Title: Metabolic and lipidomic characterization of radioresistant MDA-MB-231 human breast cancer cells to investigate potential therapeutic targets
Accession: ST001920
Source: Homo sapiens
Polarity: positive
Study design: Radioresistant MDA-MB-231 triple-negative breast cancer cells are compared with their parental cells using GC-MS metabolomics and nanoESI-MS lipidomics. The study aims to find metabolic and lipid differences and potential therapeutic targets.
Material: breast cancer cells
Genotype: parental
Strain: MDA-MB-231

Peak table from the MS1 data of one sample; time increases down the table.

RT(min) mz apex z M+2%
0.79 600.4 1.9e4 - -
0.79 763.2 1.6e4 - -
0.79 733.2 2.3e4 - -
0.79 824.8 2.0e4 1 -
0.79 703.3 1.9e4 - -
0.79 766.4 1.6e4 - -
0.79 655.2 1.6e4 - -
0.79 600.6 1.6e4 - -
0.80 595.4 3.0e4 - -
0.80 733.4 2.9e4 - -
0.80 625.0 2.5e4 - -
0.80 596.0 2.4e4 - -
0.80 895.6 2.3e4 - -
0.80 579.7 1.7e4 - -
0.80 642.1 1.6e4 - -
0.80 532.2 2.6e4 1 -
0.80 1110.1 2.0e4 - -
0.80 1056.4 1.6e4 - -
0.80 746.7 2.6e4 - -
0.80 790.3 2.0e4 - -
0.80 792.4 2.0e4 - -
0.80 810.5 2.8e4 - -
0.80 774.6 2.7e4 - -
0.80 799.9 2.6e4 - -
0.80 816.8 2.5e4 - -
0.80 821.3 2.2e4 - -
0.80 748.7 1.8e4 - -
0.80 596.7 1.7e4 - -
0.80 1044.1 1.6e4 1 -
0.81 784.4 3.1e4 - -
0.81 896.4 2.9e4 - -
0.81 508.7 2.5e4 - -
0.81 680.1 1.8e4 - -
0.81 807.3 1.8e4 - -
0.81 831.9 1.6e4 - -
0.81 808.4 2.2e4 - -
0.81 703.6 2.2e4 - -
0.81 624.5 2.0e4 - -
0.81 837.4 1.7e4 - -
0.81 747.5 2.1e4 - -
0.81 704.5 2.0e4 - -
0.81 639.4 1.6e4 - -
0.81 734.8 2.9e4 - -
0.81 610.2 2.4e4 - -
0.81 811.9 1.8e4 - -
0.81 766.6 1.7e4 - -
0.81 750.4 1.6e4 - -
0.81 829.1 1.6e4 - -
0.81 824.7 2.0e4 - -
0.81 772.5 1.9e4 - -
0.81 1037.1 1.8e4 1 -
0.81 1034.3 1.6e4 - -
0.82 759.3 2.4e4 - -
0.82 809.6 2.0e4 - -
0.82 985.9 1.9e4 - -
0.82 1014.8 1.7e4 1 -
0.82 833.1 2.2e4 - -
0.82 810.4 2.2e4 - -
0.82 744.4 2.2e4 1 -
0.82 611.8 2.2e4 - -
0.82 732.1 2.0e4 - -
0.82 840.9 1.7e4 - -
0.82 1009.2 2.8e4 - -
0.82 706.6 2.1e4 - -
0.82 578.7 2.9e4 - -
0.82 718.2 2.0e4 - -
0.82 721.7 1.8e4 - -
0.82 1168.8 1.7e4 - -
0.82 591.3 1.6e4 - -
0.82 590.2 1.6e4 - -
0.82 719.8 1.6e4 - -
0.82 1037.8 1.6e4 - -
0.82 613.0 2.2e4 - -
0.82 719.6 2.0e4 - -
0.82 625.5 1.7e4 - -
0.83 734.8 2.9e4 - -
0.83 814.9 2.8e4 - -
0.83 823.0 1.9e4 - -
0.83 617.0 1.8e4 - -
0.83 627.1 2.5e4 - -
0.83 656.8 1.6e4 - -
0.83 721.4 2.2e4 - -
0.83 796.5 2.2e4 - -
0.83 628.0 1.7e4 - -
0.83 596.9 1.7e4 - -
0.83 537.3 1.7e4 - -
0.83 628.9 1.6e4 - -
0.83 532.1 2.9e4 - -
0.83 611.4 2.6e4 - -
0.83 822.9 2.5e4 - -
0.83 748.4 2.3e4 1 -
0.83 825.0 1.9e4 - -
0.83 628.0 1.7e4 - -
0.83 835.6 1.6e4 - -
0.83 774.9 2.2e4 - -
0.83 685.8 2.2e4 - -
0.83 794.6 1.9e4 - -
0.83 564.1 1.8e4 - -
0.83 531.7 1.8e4 - -
0.83 783.3 1.6e4 - -
